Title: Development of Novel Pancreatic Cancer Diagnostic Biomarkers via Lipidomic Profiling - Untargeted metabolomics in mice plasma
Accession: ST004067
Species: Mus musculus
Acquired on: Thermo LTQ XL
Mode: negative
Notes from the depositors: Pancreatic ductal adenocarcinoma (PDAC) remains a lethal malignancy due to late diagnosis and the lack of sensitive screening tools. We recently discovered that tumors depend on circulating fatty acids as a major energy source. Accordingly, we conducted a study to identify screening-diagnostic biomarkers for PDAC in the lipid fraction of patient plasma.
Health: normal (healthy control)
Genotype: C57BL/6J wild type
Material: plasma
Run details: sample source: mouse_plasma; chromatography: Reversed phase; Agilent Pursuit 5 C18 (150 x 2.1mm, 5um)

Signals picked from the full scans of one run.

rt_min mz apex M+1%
0.29 147.0 2.7e4 -
0.74 378.9 3.7e4 -
1.03 160.9 7.6e5 -
1.03 162.8 7.6e5 -
1.03 164.8 2.7e5 -
1.03 154.9 1.3e5 -
1.03 197.8 6.8e4 -
1.08 215.0 2.5e6 -
1.08 217.0 8.0e5 -
1.08 94.9 5.0e5 -
1.08 268.8 4.9e5 -
1.08 150.9 3.2e5 -
1.08 92.9 3.1e5 -
1.08 152.9 3.0e5 -
1.08 124.0 3.0e5 -
1.08 266.8 2.9e5 -
1.08 270.8 2.9e5 -
1.08 210.8 2.2e5 -
1.09 278.8 2.7e5 -
1.12 179.1 8.9e5 -
1.12 249.1 7.1e5 -
1.12 225.1 3.3e5 -
1.12 288.9 2.2e5 -
1.12 218.9 2.0e5 -
1.13 286.9 2.3e5 -
1.14 228.9 2.9e5 -
1.14 296.9 2.8e5 -
1.17 103.0 8.8e5 -
1.20 105.0 3.2e5 -
1.21 124.0 1.8e5 -
1.22 113.0 1.6e6 -
1.22 238.9 4.9e5 -
1.22 181.0 3.2e5 -
1.22 89.0 2.9e5 -
1.22 113.0 2.7e5 -
1.22 101.0 2.7e5 -
1.22 119.0 2.2e5 -
1.26 306.9 3.3e5 -
1.26 316.9 2.2e5 -
1.26 170.9 2.3e5 -
1.27 157.0 1.2e6 -
1.28 201.0 3.7e5 -
1.30 230.9 1.7e5 -
1.31 147.0 7.1e5 -
1.31 149.0 2.6e5 -
1.31 288.9 2.0e5 -
1.32 286.9 2.2e5 -
1.32 218.9 1.9e5 -
1.33 420.2 4.0e5 -
1.33 92.9 2.5e5 -
1.33 278.8 2.5e5 -
1.33 276.8 1.7e5 -
1.35 249.1 3.0e6 13
1.35 114.1 1.9e6 -
1.36 268.8 4.4e5 -
1.36 152.9 2.8e5 -
1.36 270.8 2.7e5 -
1.36 266.8 2.6e5 -
1.36 172.0 2.4e5 -
1.36 210.8 2.0e5 -
1.36 208.8 1.4e5 -
1.37 223.1 2.9e5 -
1.37 189.1 2.7e5 -
1.39 150.9 2.8e5 -
1.41 162.8 1.5e6 -
1.42 160.8 1.5e6 -
1.42 164.8 4.9e5 -
1.43 514.3 4.0e5 -
1.45 283.1 2.5e5 -
1.48 217.1 5.6e5 -
1.48 173.1 3.4e5 -
1.48 116.1 2.9e5 -
1.49 251.1 9.7e5 -
1.49 338.1 2.7e5 -
1.57 130.1 7.4e5 -
1.57 187.1 5.6e5 -
1.57 188.0 1.8e5 -
1.58 231.1 1.1e6 14
1.58 164.1 5.8e5 -
1.59 265.1 2.4e6 10
1.59 299.1 9.6e5 16
1.59 221.1 2.5e5 -
1.59 323.1 2.0e5 -
1.72 410.2 2.1e6 22
1.72 154.9 1.5e5 -
1.72 268.8 9.9e4 -
1.73 156.9 9.8e4 -
1.74 374.2 5.5e5 21
1.75 420.2 1.2e6 23
1.75 412.2 6.9e5 21
1.76 92.9 1.0e5 -
1.84 297.2 1.1e5 -
1.85 515.3 7.9e4 -
1.92 197.8 1.4e5 -
1.97 158.9 8.5e4 -
1.97 199.8 6.6e4 -
2.05 293.2 7.7e5 18
2.05 191.1 1.4e5 -
2.05 236.1 1.1e5 -
2.05 195.8 1.1e5 -
2.05 221.2 8.2e4 -
2.05 329.2 7.2e4 -
2.13 235.9 1.3e5 -
2.18 390.2 6.1e5 23
2.18 233.9 2.1e5 -
2.18 426.2 2.0e5 -
2.23 235.2 1.4e5 -
2.26 164.9 1.3e5 -
2.42 213.1 1.8e5 -
2.51 219.8 3.2e5 -
2.52 169.0 2.1e5 -
2.52 221.8 2.0e5 -
2.52 265.1 1.9e5 -
2.52 465.2 7.7e4 -
2.53 407.3 3.4e5 24
2.53 443.3 3.2e5 25
2.53 453.3 2.5e5 -
2.57 297.2 2.3e5 -
2.59 313.2 1.7e5 -
2.59 235.9 5.0e4 -
2.62 215.0 6.3e4 -
2.64 103.0 1.2e5 -
2.66 92.9 3.6e4 -
2.66 201.0 3.2e4 -
2.67 233.2 1.7e5 -
2.70 239.2 8.1e4 -
2.81 215.2 1.4e5 -
2.81 297.2 1.3e5 -
2.81 406.2 1.3e5 -
2.81 309.2 4.9e4 -
2.82 307.2 1.3e5 -
2.85 239.2 9.4e5 15
2.88 311.2 8.2e5 16
2.89 379.2 4.7e4 -
2.93 385.2 6.4e4 -
2.93 159.0 3.6e4 -
2.98 249.0 3.6e4 -
3.00 175.0 1.5e5 -
3.07 377.2 2.1e5 -
3.07 198.1 1.2e5 -
3.08 242.2 1.6e5 -
3.09 325.2 1.3e6 18
3.10 391.3 8.7e6 25
3.10 449.3 4.0e5 -
3.10 459.3 3.6e5 -
3.10 240.2 2.9e5 -
3.10 293.2 2.6e5 -
3.10 451.2 1.2e5 -
3.11 427.3 1.1e6 24
3.11 429.3 3.4e5 -
3.11 214.2 3.2e5 -
3.15 253.2 3.3e5 -
3.17 103.0 9.7e4 -
3.19 295.2 9.0e4 -
3.21 241.2 8.8e5 15
3.21 309.2 1.4e5 -
3.23 250.1 4.4e5 15
3.24 437.3 9.1e4 -
3.24 164.9 4.6e4 -
3.26 337.2 6.0e4 -
3.27 175.0 1.4e5 -
3.27 362.2 6.0e4 -
3.30 339.2 1.4e6 20
3.30 311.2 1.1e5 -
3.30 407.2 9.5e4 -
3.30 249.0 5.1e4 -
3.35 313.1 1.0e5 -
3.35 323.2 8.6e4 -
3.36 391.2 1.6e5 -
3.36 277.2 1.5e5 -
3.36 256.2 1.2e5 -
3.36 212.2 7.9e4 -
3.37 388.2 9.7e4 -
3.38 267.2 6.0e5 17
3.38 335.2 7.7e4 -
3.39 319.2 1.3e5 -
3.40 659.3 1.8e5 -
3.40 433.2 1.0e5 -
3.40 417.2 9.7e4 -
3.41 635.3 2.0e5 36
3.42 297.2 1.9e5 -
3.44 321.2 1.1e6 16
3.44 611.3 2.3e5 31
3.44 489.3 8.2e4 -
3.46 249.0 5.4e4 -
3.47 113.0 2.6e5 -
3.47 485.3 2.4e5 30
3.47 181.0 5.4e4 -
3.49 243.2 3.0e5 -
3.53 512.3 1.4e5 -
3.56 473.3 3.6e5 28
3.56 588.5 2.3e5 40
3.56 586.3 6.2e4 -
3.56 489.3 5.4e4 -
3.59 587.3 1.7e5 -
3.60 562.3 3.3e5 26
3.63 349.2 8.3e4 -
3.63 405.2 8.2e4 -
3.64 293.2 2.4e5 -
3.64 271.2 8.5e4 -
3.64 257.2 7.0e4 -
3.65 613.3 9.1e4 -
3.67 538.3 5.0e5 28
3.68 613.3 1.2e5 -
3.69 269.2 3.6e5 -
3.69 435.2 9.8e4 -
3.72 327.2 1.9e5 -
3.72 525.3 1.2e5 -
3.73 215.0 7.7e4 -
3.74 303.2 2.5e5 -
3.74 504.3 1.3e5 -
3.74 566.3 9.1e4 -
3.75 554.3 1.1e5 -
3.75 250.1 8.4e4 -
3.76 476.3 5.5e5 25
3.76 279.2 2.6e5 -
3.76 249.1 1.1e5 -
3.77 270.2 8.9e4 -
3.78 405.2 9.8e4 -
3.79 612.3 5.4e5 33
3.81 588.3 1.1e6 33
3.82 524.3 5.7e5 27
3.84 500.3 6.8e5 24
3.85 295.2 6.3e5 18
3.87 504.3 2.0e5 -
3.87 564.3 3.2e6 29
3.87 476.3 8.4e5 27
3.87 419.2 5.3e5 24
3.87 284.2 4.0e5 -
3.87 240.2 2.0e5 -
3.87 554.3 1.5e5 -
3.88 615.3 1.5e5 -
3.91 415.2 1.1e5 -
3.94 379.2 8.2e4 -
3.95 333.2 1.5e5 -
3.96 614.3 9.4e4 -
3.97 257.2 7.6e4 -
3.98 113.0 1.7e5 -
3.99 363.2 1.4e5 -
4.00 215.0 7.1e4 -
4.01 590.3 2.5e5 29
4.01 295.2 1.7e5 -
4.02 566.3 5.9e5 26
4.02 173.0 1.1e5 -
4.03 387.3 1.1e5 -
4.05 335.2 3.3e5 -
4.06 478.3 1.6e5 -
4.07 540.3 4.7e6 28
4.07 480.3 3.6e5 -
4.07 530.3 1.9e5 -
4.08 377.3 5.2e5 -
4.09 452.3 2.1e6 22
4.09 417.2 3.2e5 -
4.09 255.2 3.0e5 -
4.09 321.2 2.4e5 -
4.10 433.3 2.3e5 -
4.10 298.2 1.9e5 -
4.11 299.3 4.3e5 -
4.11 313.3 4.2e5 -
4.11 285.2 3.2e5 -
4.11 325.3 1.4e5 -
4.11 311.3 1.3e5 -
4.12 169.0 1.5e5 -
4.13 297.2 8.2e5 -
4.15 566.3 2.2e6 27
4.15 173.0 1.5e5 -
4.15 556.3 1.1e5 -
4.16 506.3 1.2e5 -
4.17 478.3 7.6e5 -
4.17 281.2 1.3e5 -
4.19 301.2 2.2e5 -
4.20 271.2 2.9e6 17
4.21 465.3 2.4e6 29
4.21 377.3 3.5e5 -
4.21 339.2 2.8e5 -
4.22 347.3 3.0e5 -
4.23 433.3 6.7e5 25
4.23 298.2 6.3e5 -
4.24 277.2 2.4e5 -
4.25 493.4 1.5e5 -
4.28 479.3 1.9e5 -
4.32 447.3 2.2e6 29
4.32 312.3 1.7e6 -
4.32 268.2 8.8e5 17
4.32 297.2 3.8e5 -
4.32 554.3 1.9e5 -
4.34 253.2 1.4e5 -
4.35 181.0 9.2e4 -
4.36 249.0 1.2e5 -
4.37 113.0 4.2e5 -
4.40 395.2 1.5e5 -
4.41 327.2 3.0e6 23
4.41 283.2 2.6e5 -
4.41 745.6 2.0e5 52
4.41 391.3 2.0e5 -
4.41 411.2 1.3e5 -
4.42 191.0 4.2e5 -
4.42 569.4 1.6e5 -
4.43 669.6 3.0e5 39
4.43 659.5 2.1e5 -
4.44 303.2 7.7e5 21
4.47 349.3 1.2e6 20
4.47 351.3 3.8e5 -
4.49 359.3 3.4e5 -
4.50 347.3 7.5e5 -
4.50 363.2 4.4e5 -
4.50 313.3 3.6e5 -
4.50 327.3 3.6e5 -
4.51 363.2 3.2e6 23
4.51 299.3 9.4e5 -
4.51 389.2 3.4e5 -
4.53 279.2 1.7e6 20
4.53 415.3 2.6e5 -
4.53 326.3 4.2e5 -
4.53 311.3 3.5e5 -
4.53 405.3 2.5e5 -
4.53 282.2 1.9e5 -
4.54 568.4 1.3e6 30
4.54 461.3 5.2e5 -
4.55 480.3 1.0e6 25
4.55 374.2 3.5e5 -
4.57 389.3 3.5e5 -
4.58 205.0 2.5e5 -
4.58 173.0 1.7e5 -
4.59 558.3 8.7e4 -
4.62 215.0 6.0e4 -
4.63 375.3 1.1e5 -
4.64 330.2 2.5e5 -
4.66 329.2 4.5e5 -
4.67 326.3 2.2e6 21
4.68 461.3 2.9e6 28
4.69 299.3 5.8e5 18
4.69 169.0 1.3e5 -
4.74 113.0 4.3e5 -
4.74 459.3 2.9e5 -
4.75 255.2 9.3e5 -
4.75 377.3 3.7e5 -
4.76 339.2 3.8e5 -
4.77 340.3 8.9e6 22
4.77 296.3 4.4e6 18
4.77 365.2 2.9e5 -
4.78 475.3 1.3e7 29
4.78 431.3 2.3e5 -
4.79 374.2 3.1e5 -
4.81 327.3 4.3e5 -
4.82 477.3 6.7e5 -
4.82 342.2 4.8e5 -
4.82 341.3 4.1e5 -
4.82 369.3 3.4e5 -
4.82 115.8 3.1e5 -
4.83 857.5 1.6e6 45
4.84 281.2 6.5e5 -
4.84 355.3 3.4e5 -
4.86 883.5 7.4e5 57
4.86 465.3 7.4e5 28
4.86 833.5 5.2e5 -
4.86 115.8 4.4e5 -
4.86 146.6 3.9e5 -
4.86 115.8 3.3e5 -
4.86 77.5 3.0e5 -
4.86 77.5 2.8e5 -
4.86 106.4 2.5e5 -
4.86 93.8 2.3e5 -
4.88 191.0 2.2e5 -
4.92 313.3 1.4e5 -
4.92 169.0 1.8e5 -
4.93 519.3 2.4e5 -
4.98 375.3 8.5e5 22
4.98 411.3 6.3e5 -
4.99 391.3 7.4e6 25
4.99 377.3 3.9e6 22
4.99 379.3 1.3e6 21
4.99 427.3 4.8e5 -
5.00 383.4 2.3e5 -
5.01 489.3 1.0e6 27
5.01 354.3 5.9e5 -
5.02 295.2 3.5e5 -
5.02 310.3 3.4e5 -
5.03 205.0 2.4e5 -
5.06 402.3 2.8e5 -
5.06 397.4 1.0e5 -
5.07 417.3 1.2e6 25
5.07 873.5 9.6e4 -
5.08 453.3 2.1e5 -
5.09 473.3 1.1e5 -
5.10 405.3 1.2e5 -
5.14 115.8 3.0e5 -
5.14 146.6 2.6e5 -
5.14 115.8 2.0e5 -
5.14 77.5 1.8e5 -
5.15 885.5 1.8e6 48
5.15 93.8 1.7e5 -
5.15 146.6 1.5e5 -
5.15 375.2 1.3e5 -
5.18 489.3 1.4e6 30
5.18 354.3 1.0e6 -
5.19 146.6 2.7e5 -
5.19 77.5 2.1e5 -
5.19 93.8 2.1e5 -
5.21 465.3 3.3e5 -
